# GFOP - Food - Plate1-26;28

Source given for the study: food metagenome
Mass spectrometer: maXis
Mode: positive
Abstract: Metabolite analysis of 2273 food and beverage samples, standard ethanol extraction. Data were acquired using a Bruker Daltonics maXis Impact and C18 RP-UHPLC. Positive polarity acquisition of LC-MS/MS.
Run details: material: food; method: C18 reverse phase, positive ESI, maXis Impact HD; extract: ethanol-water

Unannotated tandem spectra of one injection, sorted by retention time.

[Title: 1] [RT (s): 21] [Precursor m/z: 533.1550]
       m/z  intensity
   281.071        999
   200.044        890
   191.038        540
   272.066        359
   209.050        287
   279.040        191
   399.082        164
   362.097        151
   182.033        143
   291.038        127
   145.048        113
   219.018        108
   261.030        101
   127.038        100
   321.050         95
   441.095         66
   155.030         62
   218.056         55
   249.026         54
   210.052         53
    97.028         44

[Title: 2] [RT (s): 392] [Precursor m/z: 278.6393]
       m/z  intensity
   184.073        999
   104.107        499
   124.999        334
   136.932        334
   216.977        324
   154.942        318
   228.980        280
   131.002        270
   162.947        208
    86.099        204
   180.960        203
   172.951        166
   149.010        159
   198.972        147
   112.992        136
   192.963        134
   167.025        130
   240.101        123
   258.041        116
   139.029        112
   181.028        112
   219.055        106

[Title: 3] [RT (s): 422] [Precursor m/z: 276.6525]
       m/z  intensity
   184.073        999
   216.978        606
   131.003        480
   198.967        423
   104.107        421
   136.930        294
   154.941        262
   149.013        242
   112.992        228
   172.951        207
   125.000        200
   180.959        187
   228.978        171
   162.947        151
   163.017        139
   139.030        130
   167.024        115
   190.964        109
   118.920        104
   185.074         92
   274.279         88
   224.113         87

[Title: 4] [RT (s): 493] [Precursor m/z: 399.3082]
       m/z  intensity
   399.308        999
   311.292        211
   312.300         79
   175.013         65
   231.076         41

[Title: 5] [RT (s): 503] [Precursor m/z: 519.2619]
       m/z  intensity
   519.263        999
   363.173        296
   307.110        117
   184.075        109
   364.179         85
   251.042         66

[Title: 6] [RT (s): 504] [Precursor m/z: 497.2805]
       m/z  intensity
   497.278        999
   441.218        262
   494.571        165
   184.074         84
   442.220         64
   495.569         53

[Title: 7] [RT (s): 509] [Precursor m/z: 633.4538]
       m/z  intensity
   633.456        999
   633.317         16

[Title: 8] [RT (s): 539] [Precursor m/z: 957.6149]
       m/z  intensity
   337.274        999
   615.500        836
   335.258        814
   616.502        368
   261.222        290
   338.277        268
   597.490        241
   336.263        207
   282.282        146
   598.491        103
   262.221         76
   617.502         76
   263.234         69
   243.212         64
   121.104         58
   531.421         57
   353.271         56
   161.134         51
   339.285         51
   317.248         46
   135.121         45
   147.112         44

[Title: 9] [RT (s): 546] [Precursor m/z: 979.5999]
       m/z  intensity
   979.598        999
   282.281         75
   308.294         66
   306.281         58
   575.503         37
   577.521         36
   683.360         26
   684.368         24
   337.279         21
   309.292         19
   603.540         17

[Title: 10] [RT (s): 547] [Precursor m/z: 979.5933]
       m/z  intensity
   979.597        999
   308.293         35
   282.275         33
   306.275         28
   575.508         22
   699.356         19
   601.526         16
   337.272         16
   683.362         15
   577.520         14
   335.262         13
   700.361         11
   304.264         11

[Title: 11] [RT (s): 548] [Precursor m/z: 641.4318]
       m/z  intensity
   641.435        999
   303.142         79
   597.409         44

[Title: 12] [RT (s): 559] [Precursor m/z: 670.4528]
       m/z  intensity
   670.455        999
   667.407        142
   668.395         60
   575.503         47

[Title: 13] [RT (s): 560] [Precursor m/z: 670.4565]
       m/z  intensity
   670.456        999
   667.405         63
   668.409         47

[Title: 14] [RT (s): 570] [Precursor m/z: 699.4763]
       m/z  intensity
   699.475        999
   184.073        300
   603.537         46
   115.078         34

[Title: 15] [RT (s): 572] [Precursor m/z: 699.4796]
       m/z  intensity
   699.481        999
   184.073        157
   575.502         31
   603.536         29

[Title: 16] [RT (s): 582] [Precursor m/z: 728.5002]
       m/z  intensity
   728.497        999
   184.076        217
   599.428         96
   589.481         51

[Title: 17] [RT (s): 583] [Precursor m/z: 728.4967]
       m/z  intensity
   728.497        999
   184.075        173
   589.485         76
   590.480         42

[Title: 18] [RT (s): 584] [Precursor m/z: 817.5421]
       m/z  intensity
   817.542        999
   184.073        609
   521.310         87
   537.309         74
   639.496         42
   337.277         38
   815.549         37
   782.582         36

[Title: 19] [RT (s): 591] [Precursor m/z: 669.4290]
       m/z  intensity
   669.428        999
   667.397        136
   646.433         84
   311.296         40

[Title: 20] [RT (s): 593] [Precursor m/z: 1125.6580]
       m/z  intensity
  1125.655        999
   845.419         39
   337.270         31

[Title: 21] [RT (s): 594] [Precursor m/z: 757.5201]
       m/z  intensity
   757.519        999
   184.073        126
   755.460         86
   320.257         41
   306.276         41
   284.814         29

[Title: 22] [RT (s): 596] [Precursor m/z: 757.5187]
       m/z  intensity
   757.518        999
   184.073         78
   320.257         36
   755.447         32
   117.091         29
   186.124         26
   261.223         22
   447.298         19
   505.333         18
   321.262         17

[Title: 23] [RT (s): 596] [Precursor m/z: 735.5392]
       m/z  intensity
   117.092        999
   175.132        708
   108.086        683
   157.124        559
    87.048        330
   233.174        312
    99.081        281

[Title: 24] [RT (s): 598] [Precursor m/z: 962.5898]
       m/z  intensity
   962.591        999
   681.343         78
   683.361         46
   682.347         36
   684.363         19
   261.224         18
   353.269         16
   736.542         16
   799.531         11
   335.260         10

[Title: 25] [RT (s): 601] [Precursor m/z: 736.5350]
       m/z  intensity
   736.532        999
   117.090         34

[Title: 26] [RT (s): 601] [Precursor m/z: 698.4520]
       m/z  intensity
   698.452        999
   262.253        209
   603.529         46
   675.427         42
   250.252         38
   696.536         37

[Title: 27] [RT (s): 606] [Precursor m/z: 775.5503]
       m/z  intensity
   184.073        999
   389.253        148
   772.549        112
   447.292        110
   175.136        107
   621.422         83
   186.123         81
   505.327         79
   773.546         77
   313.198         67
   117.090         64
   737.507         64
   448.304         59
   679.459         59
   563.375         57
   680.464         57
   441.300         51
   617.512         50
   233.177         47
   185.077         44
   429.280         42

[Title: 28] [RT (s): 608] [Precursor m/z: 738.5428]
       m/z  intensity
   738.550        999
   597.489        334
   598.491        164
   599.495         39
   335.257         16
   306.277         14
   263.236         14

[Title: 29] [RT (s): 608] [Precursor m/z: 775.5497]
       m/z  intensity
   184.074        999
   621.417        250
   563.376        242
   505.332        237
   679.465        221
   389.250        214
   117.091        211
   447.292        192
   186.123        144
   175.133        141
   564.382        123
   448.298        119
   157.104        117
   772.541        105
   738.509         92
   313.200         91
   737.503         89
   390.251         84
   157.123         82
   215.143         75
   233.170         73
   371.240         73

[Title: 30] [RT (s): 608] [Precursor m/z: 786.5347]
       m/z  intensity
   786.539        999
   184.076         47
   447.292         17
   505.329         15
   563.371         13
   117.090         12
   679.460         11
   157.101         11

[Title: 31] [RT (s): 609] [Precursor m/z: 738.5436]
       m/z  intensity
   738.550        999
   597.489        611
   598.492        265
   263.237         47
   599.496         47
   306.279         38
   304.266         29

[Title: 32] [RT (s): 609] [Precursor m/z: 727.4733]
       m/z  intensity
   727.472        999
   704.470         57
   704.968         43
    87.045         30
   184.070         21

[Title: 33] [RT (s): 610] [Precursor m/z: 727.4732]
       m/z  intensity
   727.469        999
   184.075         55
   704.464         47
   704.970         45
   705.458         28

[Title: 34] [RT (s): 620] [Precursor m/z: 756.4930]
       m/z  intensity
   756.493        999
   733.989         58
   433.227         55
   733.488         53
   337.268         41
   313.278         36
   184.075         32
   475.296         22
   533.333         20
   335.258         19

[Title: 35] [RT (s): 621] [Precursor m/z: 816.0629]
       m/z  intensity
   816.062        999
   814.545         99
   813.518         48
   599.501         22
   679.467         21
   389.252         18
   505.335         15
   600.515         15
   117.088         14
   814.386         13
   184.073         12
   563.372         12
   564.381         12
   337.099         11
   157.102         11

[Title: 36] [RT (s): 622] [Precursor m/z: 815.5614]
       m/z  intensity
   815.559        999
   505.334         23
   184.071         18
   813.520         18
   621.426         14
   599.513         13
   647.491         13
   680.460         13
   649.497         12
   563.371         11
   175.131         11
   447.296         10
   117.094          9
   600.509          8
   737.490          8
   679.454          8
   157.105          8
   190.899          8
   536.220          8

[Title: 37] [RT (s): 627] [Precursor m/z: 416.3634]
       m/z  intensity
   151.075        999
   153.056        361
   177.092        208
   191.106        135
   149.097         97
   152.079         92
   205.126         73
   137.058         57
   193.087         51
   416.368         49
   178.094         48
   179.072         41

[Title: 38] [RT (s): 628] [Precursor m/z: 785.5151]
       m/z  intensity
   785.515        999
   184.073        148
   762.515         51
   417.248         28
   763.007         25
   284.810         20
   455.213         19
   190.902         18
   157.126         17
   316.209         17
   649.406         16
   591.378         16

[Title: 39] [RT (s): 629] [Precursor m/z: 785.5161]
       m/z  intensity
   785.513        999
   184.075         89
   762.499         28
   649.420         27
   763.013         25
   475.287         23
   533.335         21
   591.375         20
    87.043         17
   417.248         16
   763.509         15
   707.448         15

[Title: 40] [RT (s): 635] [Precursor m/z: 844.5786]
       m/z  intensity
   844.582        999
   186.125         20
   389.253         19
   117.092         14
   447.292         13
   795.551         11
   505.333         11
   679.460         11

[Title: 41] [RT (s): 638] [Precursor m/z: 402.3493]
       m/z  intensity
   137.059        999
   177.091        673
   402.349        446
   138.066        422
   136.052        380
   150.066        142
   178.095         98
   163.075         93
   191.106         66
   149.097         46
   149.060         45
   108.058         42

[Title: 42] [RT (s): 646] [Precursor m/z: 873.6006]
       m/z  intensity
   873.601        999
   575.498         29
   563.372         21
   157.103         17
   447.295         16
   737.492         15
   186.127         14
   679.456         12

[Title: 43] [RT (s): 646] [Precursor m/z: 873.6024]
       m/z  intensity
   873.602        999
   175.137         22
   621.418         18
   795.545         17
   447.296         16
   186.126         16
   563.381         15
   117.090         13
   575.515         12
   737.505         12
    99.081         12

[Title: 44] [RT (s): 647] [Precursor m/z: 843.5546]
       m/z  intensity
   843.557        999
   591.367         26
   475.282         25
   533.328         22
   820.554         16
    87.044         16
   157.122         16
   651.427         16
   823.534         15
   707.457         15
   649.426         14
   417.246         13

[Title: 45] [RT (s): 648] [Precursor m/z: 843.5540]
       m/z  intensity
   843.554        999
   337.272         29
   533.328         29
   475.292         28
   417.235         21
   765.502         20
    87.042         18
   591.374         17
   650.427         17
   821.041         17
   820.550         15
   841.581         13
   600.508         12

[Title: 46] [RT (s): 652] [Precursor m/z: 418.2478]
       m/z  intensity
   151.075        999
   416.366        319
   150.067        242
   191.107        171
   152.080        133
   177.091         53
   123.081         40

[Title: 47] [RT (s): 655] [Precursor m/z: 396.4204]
       m/z  intensity
   396.421        999
   144.138        181

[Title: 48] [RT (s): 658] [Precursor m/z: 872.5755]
       m/z  intensity
   872.576        999
   591.367         34
   475.288         31
   417.244         30
   649.415         24
   707.452         22
   533.330         20
   765.491         19
    87.044         18
   823.540         16
   766.495         14
   850.073         14
   200.125         13
   870.580         12
   708.475         12
   785.515         12

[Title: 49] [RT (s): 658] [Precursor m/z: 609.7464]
       m/z  intensity
   609.746        999
   280.266         51
   607.530         44
   607.442         33
   297.291         26

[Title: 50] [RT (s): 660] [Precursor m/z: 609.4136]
       m/z  intensity
   609.410        999
   447.295         41
   409.769         34
   505.340         27

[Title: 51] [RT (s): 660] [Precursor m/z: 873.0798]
       m/z  intensity
   873.079        999
   850.082         27
   533.328         25
   849.570         25
   591.369         24
   649.412         24
   417.246         22

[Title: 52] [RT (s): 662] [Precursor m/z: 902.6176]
       m/z  intensity
   902.625        999
   389.255         25
   737.501         25
   157.108         23
   117.089         22
   679.457         21
   853.594         20
   159.140         17
   738.508         17
   447.286         16

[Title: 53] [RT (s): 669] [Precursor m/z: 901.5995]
       m/z  intensity
   901.596        999
   591.372         27
   899.141         23
   533.327         21
   765.497         19
    87.045         19
   707.462         18
   881.581         18
   200.124         17
   823.532         17
   417.250         16
   475.283         15
   117.092         14
   534.333         14
   824.545         14
   899.615         14
   649.411         13
   878.583         12

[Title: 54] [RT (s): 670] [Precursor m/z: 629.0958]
       m/z  intensity
   629.094        999
   628.760        995
   629.429        479
   629.555        119
   628.087        104
   628.424         84

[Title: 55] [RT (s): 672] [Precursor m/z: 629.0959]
       m/z  intensity
   629.093        999
   389.255         33
   438.292         22
   505.332         20
   585.535         20
   563.364         19
   447.298         18
   439.291         17

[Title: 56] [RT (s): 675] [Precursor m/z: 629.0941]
       m/z  intensity
   629.094        999
   409.260         23
   380.743         17
   117.088         17
   621.423         17
   331.206         16

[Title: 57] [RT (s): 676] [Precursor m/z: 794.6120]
       m/z  intensity
   794.612        999
   793.492         49
   794.822          9

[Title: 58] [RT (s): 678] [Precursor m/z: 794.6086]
       m/z  intensity
   794.615        999
   792.563         24

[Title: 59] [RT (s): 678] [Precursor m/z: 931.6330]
       m/z  intensity
   931.629        999
   533.334         43
   929.141         34
   417.247         31
   707.454         29
   591.374         26
   447.295         23
   475.283         22
   563.380         21
   649.415         19
   115.071         19
   359.199         19
   823.546         19
   200.124         19
   930.033         19
   215.147         18
   765.504         18

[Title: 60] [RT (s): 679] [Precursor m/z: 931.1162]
       m/z  intensity
   931.117        999
   591.368         37
   417.251         34
   475.290         24
   707.456         24
   765.505         24
    99.079         24
   907.611         20
   928.646         20
   928.141         19
   823.550         19
   649.412         17
    87.045         13

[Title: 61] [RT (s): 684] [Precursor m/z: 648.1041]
       m/z  intensity
   648.104        999
   115.965         30
   342.218         25

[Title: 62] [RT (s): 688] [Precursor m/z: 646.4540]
       m/z  intensity
   409.259        999
   389.247        866
   380.240        818
   505.337        799
   621.424        771
   563.366        742
   496.327        723

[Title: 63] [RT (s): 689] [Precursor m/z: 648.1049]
       m/z  intensity
   648.105        999
   505.335         17
   563.378         15
   632.080         14
   632.422         14
   621.422         13
   117.089         13
   467.317         13
   389.252         10
   447.288          9
